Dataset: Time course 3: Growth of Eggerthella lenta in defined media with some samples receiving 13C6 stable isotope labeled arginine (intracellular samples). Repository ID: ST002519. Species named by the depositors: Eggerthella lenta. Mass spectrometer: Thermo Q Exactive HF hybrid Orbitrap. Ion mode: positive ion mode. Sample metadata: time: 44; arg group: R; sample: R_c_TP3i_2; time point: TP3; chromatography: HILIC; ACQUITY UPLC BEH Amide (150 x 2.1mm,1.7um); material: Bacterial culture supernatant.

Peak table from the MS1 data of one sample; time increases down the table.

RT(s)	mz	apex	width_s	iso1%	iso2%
413	460.769	1.1e5	6	-	-
413	544.731	9.0e4	6	-	-
413	79.990	8.0e4	6	-	-
413	794.616	6.4e4	4	-	-
413	376.807	6.2e4	7	-	-
413	628.691	6.0e4	6	-	-
413	294.844	4.0e4	5	-	-
414	626.693	9.1e4	6	-	-
414	115.087	5.2e5	24	-	-
414	122.928	3.9e4	6	-	-
415	231.130	5.8e4	7	-	-
416	280.819	9.7e4	6	-	-
416	352.816	7.0e4	4	-	-
416	107.070	6.1e4	5	-	-
416	282.816	5.6e4	6	-	-
417	75.100	4.2e5	4	-	-
417	208.014	3.6e5	3	-	-
417	196.119	4.6e4	19	-	-
417	173.128	3.9e4	16	-	-
417	133.099	2.5e5	4	-	-
417	112.896	2.4e5	7	-	-
417	345.185	1.6e5	3	-	-
417	291.975	5.4e4	3	-	-
417	522.995	3.7e4	3	-	-
418	215.105	9.1e4	23	-	-
418	132.530	7.7e4	3	-	-
418	131.676	7.6e4	4	-	-
419	88.076	4.4e5	5	-	-
419	269.983	1.8e5	5	-	-
419	232.027	1.2e5	5	-	-
419	74.095	8.9e4	7	-	-
419	114.893	8.7e4	7	-	-
419	439.033	6.3e4	4	-	-
419	437.906	4.5e4	6	-	-
419	375.099	3.6e4	4	-	-
419	184.134	3.6e4	39	-	-
419	140.107	3.4e4	35	-	-
419	77.039	5.1e5	3	-	-
419	74.094	7.7e4	5	-	-
419	214.060	7.5e4	8	-	-
419	174.896	5.4e4	9	-	-
419	176.092	4.5e4	3	-	-
419	212.853	4.0e4	7	-	-
419	159.027	3.8e4	21	-	-
420	353.945	5.8e4	6	-	-
421	75.100	5.2e5	10	-	-
421	214.144	1.9e5	11	-	-
421	216.081	1.1e5	5	-	-
421	268.855	6.2e4	7	-	-
421	215.035	3.4e4	15	-	-
421	214.131	4.8e4	15	-	-
422	214.046	4.1e4	5	-	-
423	112.896	1.3e5	4	-	-
423	196.180	1.2e5	9	-	-
423	139.915	6.4e4	11	-	-
423	197.168	5.8e4	14	-	-
423	231.130	4.7e4	5	-	-
423	196.154	6.7e4	16	-	-
423	214.050	6.4e4	7	-	-
423	140.962	3.9e4	32	-	-
423	180.990	3.9e4	18	-	-
423	78.042	3.7e4	6	-	-
425	214.119	7.3e4	12	-	-
425	214.036	1.6e5	7	-	-
425	214.062	9.3e4	21	-	-
425	214.057	5.3e4	9	-	-
425	196.221	4.8e4	24	-	-
426	118.067	4.8e4	17	-	-
426	183.989	3.4e4	40	-	-
427	73.076	1.5e5	11	-	-
427	159.969	1.2e5	38	-	-
427	130.098	4.9e4	5	-	-
427	155.118	4.6e4	20	-	-
427	182.082	3.6e4	4	-	-
428	77.039	5.2e5	9	7	-
428	106.086	3.6e5	6	-	-
428	214.147	2.6e5	10	14	-
428	214.112	1.7e5	21	-	-
428	198.177	1.6e5	20	-	-
428	196.180	1.2e5	23	-	-
428	204.124	1.1e5	4	-	-
428	269.983	9.9e4	5	-	-
428	97.969	9.6e4	26	-	-
428	170.129	6.7e4	18	-	-
428	207.142	6.0e4	4	-	-
428	140.996	4.6e4	15	-	-
428	119.086	4.3e4	6	-	-
428	142.098	4.1e4	5	-	-
428	85.076	1.4e5	32	-	-
428	77.037	6.9e4	5	-	-
428	283.998	6.9e4	4	-	-
428	89.107	6.5e4	22	-	-
428	121.087	6.0e4	5	-	-
428	234.027	5.2e4	3	-	-
428	138.114	3.5e4	5	-	-
429	70.065	3.2e5	6	7	-
429	232.027	3.1e5	4	-	-
429	69.070	1.9e5	4	-	-
429	60.045	1.9e5	11	-	-
429	114.066	1.6e5	62	-	-
429	254.008	1.0e5	4	-	-
429	277.025	5.1e4	5	-	-
429	263.025	4.8e4	3	-	-
429	89.071	4.6e4	21	-	-
429	214.126	4.2e4	11	-	-
429	345.185	4.0e4	5	-	-
429	214.150	1.7e5	5	-	-
429	213.208	9.0e4	9	-	-
429	214.977	8.8e4	10	-	-
429	372.978	5.3e4	5	-	-
429	260.151	4.6e4	31	-	-
430	214.031	2.3e5	8	-	-
432	62.060	3.2e5	3	-	-
432	113.964	8.2e4	31	-	-
433	106.086	2.9e5	14	-	-
433	214.147	2.0e5	5	-	-
433	103.956	7.3e4	9	-	-
433	197.168	4.8e4	12	-	-
433	131.930	4.6e4	19	-	-
433	198.196	3.8e4	9	-	-
433	118.069	3.7e4	8	-	-
433	287.889	5.6e4	21	-	-
433	78.042	4.2e4	12	-	-
433	105.954	3.9e4	9	-	-
434	198.177	1.6e5	6	-	-
435	214.067	1.9e5	17	-	-
435	73.076	1.4e5	3	-	-
435	214.116	1.1e5	6	-	-
435	172.957	1.0e5	19	-	-
435	223.988	5.0e4	32	-	-
435	214.131	4.8e4	11	-	-
435	70.065	2.9e5	7	-	-
435	214.064	9.5e4	13	-	-
436	77.039	5.1e5	7	-	-
436	104.071	1.4e5	33	-	-
436	86.060	1.0e5	11	-	-
436	198.181	8.3e4	6	-	-
436	121.966	6.2e4	11	-	-
436	97.076	5.2e4	34	-	-
436	90.091	4.4e4	42	-	-
436	193.930	4.1e4	9	-	-
436	139.963	3.6e4	37	-	-
437	118.050	3.4e4	15	-	-
438	187.058	1.8e5	4	-	-
439	70.065	2.8e5	6	-	-
439	100.112	2.0e5	15	-	-
439	73.076	1.3e5	9	-	-
439	184.985	1.0e5	37	-	-
439	83.060	9.8e4	38	-	-
439	153.102	8.3e4	8	-	-
439	234.956	3.7e4	12	-	-
439	197.168	3.7e4	4	-	-
439	60.045	1.8e5	7	-	-
440	214.040	4.2e4	9	-	-
441	214.149	1.8e5	5	-	-
441	198.177	1.4e5	6	-	-
441	218.153	4.0e4	33	-	-
441	236.939	3.9e4	27	-	-
442	104.053	3.7e5	3	-	-
442	88.076	1.8e5	5	-	-
442	136.062	1.7e5	30	-	-
442	122.081	1.3e5	13	-	-
442	102.055	7.5e4	6	-	-
442	215.105	7.1e4	7	-	-
442	214.978	5.5e4	3	-	-
442	213.207	5.2e4	3	-	-
442	239.954	4.5e4	4	-	-
442	151.058	3.8e4	3	-	-
442	261.936	3.7e4	3	-	-
442	158.021	3.5e4	9	-	-
442	198.196	3.5e4	9	-	-
442	214.033	2.4e5	11	13	-
442	214.112	1.5e5	5	-	-
442	271.966	1.3e5	4	-	-
442	249.983	1.1e5	3	-	-
442	245.005	1.0e5	3	-	-
442	194.022	8.8e4	4	-	-
442	215.104	7.0e4	7	-	-
442	248.975	6.6e4	3	-	-
442	214.054	5.5e4	15	-	-
442	214.123	5.3e4	3	-	-
442	119.086	4.7e4	9	-	-
442	258.127	3.9e4	34	-	-
443	138.055	4.6e4	4	-	-
444	214.119	5.6e4	9	-	-
445	209.092	4.2e4	11	-	-
445	139.988	4.0e4	15	-	-
445	214.116	8.2e4	16	-	-
446	77.039	4.4e5	4	-	-
446	60.045	1.4e5	7	-	-
446	86.060	1.1e5	9	-	-
447	196.181	9.0e4	12	-	-
448	214.147	2.3e5	6	15	-
448	90.055	1.9e5	3	-	-
448	214.029	1.6e5	6	-	-
448	209.946	6.0e4	9	-	-
448	121.966	5.2e4	7	-	-
448	186.981	4.6e4	36	-	-
448	143.959	4.0e4	40	-	-
448	168.920	3.9e4	9	-	-
448	196.162	1.4e5	16	-	-
448	64.016	9.6e4	12	-	-
448	214.060	5.9e4	10	-	-
448	140.996	4.7e4	26	-	-
449	77.039	4.7e5	5	-	-
449	194.118	3.2e5	32	-	-
449	231.130	4.2e4	15	-	-
449	122.064	1.1e5	3	-	-
449	214.064	8.6e4	3	-	-
449	105.037	6.5e4	3	-	-
449	197.168	4.6e4	9	-	-
449	159.027	3.7e4	20	-	-
450	142.948	6.1e4	23	-	-
452	72.081	5.6e5	3	-	-
452	73.076	1.0e5	3	-	-
452	162.907	3.9e4	12	-	-
453	75.100	2.9e5	4	-	-
453	89.071	4.7e4	10	-	-
453	214.050	4.0e4	6	-	-
454	95.049	1.4e5	4	-	-
454	84.081	1.1e5	5	-	-
454	73.076	1.0e5	13	-	-
454	214.057	4.7e4	8	-	-
456	64.016	1.5e5	8	-	-
456	90.977	1.2e5	5	-	-
456	78.042	3.6e4	7	-	-
456	304.894	7.7e4	5	-	-
456	107.967	5.2e4	7	-	-
458	226.046	1.2e5	6	-	-
458	84.081	1.4e5	19	-	-
458	158.024	7.0e4	6	-	-
458	362.020	6.0e4	6	-	-
459	182.082	2.5e5	6	-	-
459	136.076	1.6e5	40	-	-
459	140.068	4.8e4	10	-	-
460	231.091	4.3e4	6	-	-
460	64.016	3.7e5	5	-	-
460	634.877	5.5e4	5	-	-
460	702.865	4.7e4	4	-	-
460	197.168	4.3e4	14	-	-
460	165.055	3.6e4	6	-	-
460	118.080	3.4e4	7	-	-
461	158.964	4.3e5	7	-	-
461	362.927	3.9e5	6	8	-
461	430.914	2.8e5	5	-	-
461	162.113	2.5e5	7	-	-
461	498.902	1.7e5	5	-	-
461	566.889	1.1e5	5	-	-
461	71.069	8.8e4	5	-	-
461	366.013	7.1e4	4	-	-
461	434.001	6.6e4	5	-	-
461	220.168	5.2e4	7	-	-
461	180.075	4.5e4	5	-	-
461	157.097	4.2e4	12	-	-
461	569.976	3.5e4	5	-	-
462	228.022	2.6e5	5	-	-
462	165.132	2.6e5	7	-	-
462	294.939	2.3e5	7	-	-
462	296.010	1.6e5	6	-	-
462	298.025	1.2e5	6	-	-
462	218.152	1.1e5	7	-	-
462	363.997	7.1e4	6	-	-
462	501.988	6.1e4	5	-	-
462	499.972	4.8e4	7	-	-
462	230.038	4.7e4	4	-	-
462	185.115	3.7e4	13	-	-
463	158.093	5.0e5	5	6	-
463	90.055	2.3e5	11	-	-
463	233.125	8.4e4	6	-	-
463	214.123	6.5e4	10	-	-
463	329.154	6.4e4	4	-	-
463	198.175	5.5e4	8	-	-
463	116.423	5.1e4	7	-	-
463	115.720	4.2e4	8	-	-
463	431.985	5.4e4	7	-	-
463	196.119	4.4e4	11	-	-
464	165.064	7.4e4	11	-	-
464	120.104	4.1e5	61	-	-
464	116.065	2.3e5	9	-	-
464	116.093	1.3e5	6	-	-
464	124.087	1.2e5	15	-	-
464	146.118	4.5e4	7	-	-
464	109.076	4.1e4	37	-	-
465	214.071	4.1e5	9	8	-
465	214.032	2.9e5	25	-	-
465	214.112	1.8e5	14	-	-
465	214.064	1.7e5	8	-	-
465	196.152	6.5e4	13	-	-
465	250.178	6.1e4	11	-	-
465	171.113	3.6e4	12	-	-
466	60.045	2.4e5	11	-	-
466	196.179	1.4e5	16	-	-
466	86.060	1.3e5	50	-	-
466	243.943	6.9e4	7	-	-
466	216.923	6.4e4	5	-	-
466	252.876	3.9e4	5	-	-
466	242.926	3.5e4	4	-	-
466	214.028	1.2e5	6	-	-
466	164.930	9.2e4	10	-	-
466	118.067	6.0e4	9	-	-
466	196.184	5.8e4	11	-	-
466	196.222	5.3e4	9	-	-
466	372.882	4.8e4	10	-	-
466	132.108	3.6e4	8	-	-
466	194.158	3.4e4	7	-	-
466	200.074	3.4e4	36	-	-
467	158.021	9.9e4	12	-	-
467	192.102	3.6e4	13	-	-
467	90.055	3.0e5	5	-	-
467	132.104	5.6e4	10	-	-
467	159.027	4.0e4	12	-	-
468	95.049	2.6e5	23	-	-
468	88.076	2.1e5	18	-	-
468	92.037	1.8e5	13	-	-
468	304.894	1.2e5	10	-	-
468	214.977	8.7e4	7	-	-
468	121.065	7.2e4	25	-	-
468	184.889	6.1e4	8	-	-
468	218.153	6.1e4	3	-	-
468	229.155	6.0e4	6	-	-
468	196.121	5.1e4	6	-	-
468	189.135	5.1e4	5	-	-
468	158.019	4.7e4	9	-	-
468	215.077	4.4e4	7	-	-
468	306.895	3.5e4	14	-	-
468	284.814	3.5e4	7	-	-
468	260.151	3.4e4	4	-	-
469	100.112	1.8e5	8	-	-
469	196.180	1.5e5	9	-	-
469	148.043	1.4e5	3	-	-
469	85.076	1.1e5	64	-	-
469	215.104	9.9e4	8	-	-
469	119.086	5.8e4	11	-	-
469	198.194	4.2e4	3	-	-
469	80.948	4.1e4	18	-	-
469	606.370	4.0e4	7	-	-
469	220.170	3.8e4	6	-	-
469	162.907	1.1e5	12	-	-
469	198.196	6.0e4	12	-	-
469	118.069	4.4e4	8	-	-
469	210.185	3.4e4	6	-	-
470	214.147	3.3e5	15	12	-
470	214.030	2.5e5	3	-	-
470	105.045	1.8e5	17	-	-
470	214.972	1.8e5	5	-	-
470	213.212	1.6e5	5	-	-
470	78.042	5.7e4	4	-	-
471	104.071	4.0e5	4	-	-
471	102.128	2.3e5	18	-	-
471	214.144	2.1e5	10	-	-
471	111.092	1.6e5	99	-	-
471	77.037	8.2e4	11	-	-
471	196.118	5.2e4	14	-	-
471	139.050	5.1e4	12	-	-
471	195.123	4.6e4	13	-	-
471	112.076	4.2e4	18	-	-
471	159.027	4.1e4	4	-	-
471	228.232	3.7e4	11	-	-
471	196.166	3.3e5	10	21	-
472	148.097	4.2e5	5	-	-
472	213.867	3.6e4	9	-	-
473	198.181	1.4e5	8	-	-
473	119.086	5.2e4	3	-	-
473	198.177	2.0e5	18	-	-
473	196.156	7.7e4	10	-	-
474	214.203	5.2e4	29	-	-
474	171.186	6.8e4	4	-	-
475	141.102	4.6e4	29	-	-
476	216.081	1.2e5	12	-	-
476	159.969	8.1e4	11	-	-
476	214.049	7.0e4	14	-	-
476	189.135	2.2e5	8	-	-
476	540.331	3.8e4	19	-	-
477	70.065	2.9e5	3	6	-
477	214.035	2.4e5	5	-	-
477	100.112	1.6e5	5	-	-
477	107.967	1.2e5	14	-	-
477	196.220	6.2e4	26	-	-
477	208.182	4.2e4	4	-	-
477	172.957	3.4e4	19	-	-
477	61.040	1.0e5	29	-	-
477	214.134	6.0e4	10	-	-
477	213.968	4.3e4	14	-	-
477	76.076	3.5e4	5	-	-
478	314.850	3.5e4	6	-	-
479	214.122	9.3e4	9	-	-
479	139.050	4.0e4	10	-	-
480	152.071	5.6e5	7	8	-
480	60.045	3.7e5	5	-	-
480	120.103	3.3e5	18	-	-
480	214.030	3.0e5	7	13	-
480	95.049	2.7e5	8	-	-
480	70.065	2.5e5	4	-	-
480	214.151	1.8e5	3	-	-
480	124.087	1.4e5	65	-	-
480	213.207	1.0e5	11	-	-
480	197.168	8.6e4	15	-	-
480	119.086	6.0e4	9	-	-
480	233.122	5.1e4	10	-	-
480	199.975	4.8e4	17	-	-
